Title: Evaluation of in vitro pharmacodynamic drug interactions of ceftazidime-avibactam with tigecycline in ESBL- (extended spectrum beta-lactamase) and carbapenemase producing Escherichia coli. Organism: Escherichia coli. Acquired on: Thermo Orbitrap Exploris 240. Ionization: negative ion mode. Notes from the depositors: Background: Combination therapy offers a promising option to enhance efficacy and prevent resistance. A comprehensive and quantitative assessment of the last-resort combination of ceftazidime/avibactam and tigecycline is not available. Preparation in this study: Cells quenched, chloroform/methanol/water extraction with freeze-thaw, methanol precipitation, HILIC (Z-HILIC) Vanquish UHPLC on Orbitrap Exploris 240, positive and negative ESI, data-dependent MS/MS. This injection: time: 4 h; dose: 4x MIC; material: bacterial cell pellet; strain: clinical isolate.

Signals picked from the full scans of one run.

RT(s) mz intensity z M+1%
448 146.867 2.0e5 - -
448 380.906 1.3e5 - -
448 198.955 1.7e6 - -
448 167.835 1.5e6 - -
448 330.919 1.3e6 1 23
448 312.909 1.0e6 1 21
448 276.978 8.7e5 - -
448 172.958 7.7e5 - -
448 258.921 7.5e5 - -
448 276.932 6.3e5 - -
448 232.925 5.3e5 - -
448 161.843 3.6e5 1 6
448 329.923 3.3e5 - -
448 300.968 3.2e5 - -
448 209.934 2.5e5 - -
448 311.912 2.4e5 - -
448 154.948 2.3e5 - -
448 336.899 2.2e5 1 28
448 288.909 2.2e5 - -
448 169.832 1.6e5 - -
448 275.935 1.6e5 - -
448 241.002 1.4e5 - -
448 259.921 1.3e5 - -
448 174.964 1.2e5 - -
448 265.038 1.1e5 - -
448 360.935 1.1e5 - -
448 328.959 8.8e4 - -
448 324.945 8.3e4 - -
448 379.910 8.2e4 - -
448 216.965 8.1e4 - -
448 211.932 8.0e4 - -
448 260.918 7.9e4 - -
448 156.931 7.2e4 - -
449 293.176 1.2e6 1 19
449 210.932 1.0e6 - -
449 278.975 3.6e5 - -
449 173.831 2.8e5 - -
449 257.925 1.9e5 - -
449 170.911 1.3e5 - -
449 440.993 1.0e5 - -
449 404.942 8.5e4 - -
449 233.924 8.4e4 - -
449 173.958 8.1e4 - -
449 212.929 7.5e4 - -
450 159.845 3.4e5 - -
450 245.044 1.3e5 - -
450 133.052 9.7e4 - -
450 253.942 8.9e4 - -
450 243.028 8.8e4 - -
450 130.957 6.9e4 - -
451 60.017 1.7e6 1 3
451 92.928 1.4e6 - -
451 250.982 7.7e5 - -
451 197.958 4.1e5 - -
451 220.971 3.1e5 - -
451 252.979 2.9e5 - -
451 329.153 2.5e5 - -
451 275.982 2.4e5 - -
451 241.031 2.2e5 - -
451 166.984 1.8e5 - -
451 199.954 1.5e5 - -
451 251.945 1.4e5 - -
451 222.991 1.4e5 - -
451 328.169 1.1e5 - -
451 280.938 9.7e4 - -
451 302.928 9.1e4 - -
451 236.928 8.9e4 - -
451 251.981 6.9e4 - -
451 314.958 1.2e6 - -
451 180.067 1.1e6 1 10
451 222.064 9.1e5 1 3
451 316.955 8.2e5 - -
451 252.942 6.0e5 - -
451 215.033 3.4e5 1 11
451 173.004 3.2e5 - -
451 110.899 2.6e5 - -
451 244.046 2.5e5 - -
451 431.127 2.1e5 1 16
451 169.060 2.0e5 - -
451 234.931 2.0e5 - -
451 174.964 1.7e5 - -
451 197.057 1.5e5 - -
451 203.104 1.5e5 - -
451 268.902 1.4e5 - -
451 321.951 1.4e5 - -
451 170.831 1.3e5 - -
451 262.017 1.2e5 - -
451 70.946 1.2e5 - -
451 175.001 1.0e5 - -
451 317.953 1.0e5 - -
451 306.077 8.6e4 - -
451 96.970 8.1e4 - -
451 225.088 7.8e4 - -
451 283.007 6.9e4 - -
451 321.005 6.8e4 - -
452 60.017 1.9e6 1 2
452 117.019 8.7e5 - -
452 185.084 5.9e5 - -
452 187.090 4.9e5 1 16
452 108.902 4.1e5 - -
452 260.020 3.1e5 - -
452 313.960 2.4e5 - -
452 284.004 1.7e5 - -
452 196.995 1.7e5 - -
452 319.008 1.6e5 - -
452 318.952 1.5e5 - -
452 277.978 1.5e5 1 13
452 319.954 1.0e5 - -
452 200.951 1.0e5 - -
452 264.064 9.6e4 - -
452 308.071 8.3e4 - -
452 331.150 7.4e4 - -
452 411.137 7.4e4 - -
452 292.946 7.3e4 - -
453 300.041 1.7e5 - -
453 222.968 1.3e5 - -
453 186.092 1.1e5 - -
453 246.043 9.7e4 - -
453 186.094 9.3e4 - -
453 308.938 9.1e4 - -
453 221.155 7.9e4 - -
453 256.961 7.5e4 - -
453 133.052 1.0e6 - -
453 280.010 8.9e5 1 12
453 185.057 5.1e5 - -
453 254.939 2.2e5 - -
453 315.957 1.7e5 - -
453 236.106 1.3e5 - -
453 368.038 1.0e5 - -
453 323.949 9.7e4 - -
453 356.916 8.8e4 - -
453 186.114 8.0e4 - -
453 378.019 7.8e4 - -
453 198.050 7.5e4 - -
453 221.958 7.3e4 - -
454 162.839 1.9e6 - -
454 92.928 1.5e6 - -
454 199.046 2.3e5 - -
454 231.072 2.2e5 - -
454 276.057 1.1e5 - -
454 154.061 1.0e5 - -
454 72.943 8.9e4 - -
454 166.055 8.2e4 - -
454 287.912 7.9e4 - -
454 342.042 7.2e4 - -
454 164.012 6.9e4 - -
455 217.049 4.9e5 1 6
455 96.922 1.7e5 - -
455 277.932 1.1e5 - -
455 838.005 7.1e4 - -
455 273.990 6.8e4 - -
455 133.052 7.8e5 - -
455 434.893 9.2e4 - -
455 285.046 8.9e4 - -
456 117.019 1.6e6 1 4
456 145.051 9.4e4 - -
457 224.041 6.4e5 - -
457 286.912 5.0e5 - -
457 223.044 1.6e5 - -
457 250.945 9.7e4 - -
457 135.076 7.6e4 - -
458 302.018 1.1e5 - -
458 170.092 7.2e5 - -
458 249.127 2.4e5 - -
458 248.130 7.4e4 - -
459 171.834 3.6e5 - -
460 173.831 4.6e5 1 14
460 217.020 1.2e5 - -
460 158.847 2.3e5 - -
460 184.934 1.2e5 - -
461 174.829 1.9e6 - -
461 255.822 1.2e6 - -
461 257.819 1.1e6 - -
461 141.017 1.1e6 1 4
461 164.836 9.5e5 - -
461 132.868 6.3e5 - -
461 259.816 3.5e5 - -
461 219.846 1.9e5 - -
461 135.895 1.5e5 - -
461 221.843 1.4e5 - -
461 261.893 1.1e5 - -
461 189.862 1.0e5 - -
461 176.826 7.5e5 - -
461 180.088 6.2e5 1 10
461 155.002 2.4e5 - -
461 123.902 1.0e5 - -
461 256.822 9.0e4 - -
461 253.827 7.9e4 - -
462 60.017 2.1e6 - -
462 164.840 1.7e6 - -
462 183.931 1.7e6 1 10
462 210.950 1.1e6 1 15
462 173.831 5.1e5 1 13
462 156.991 3.1e5 - -
462 206.975 2.2e5 1 17
462 235.974 1.6e5 - -
463 128.892 1.7e6 - -
463 217.003 9.3e5 - -
463 186.925 6.2e5 - -
463 176.981 2.3e5 - -
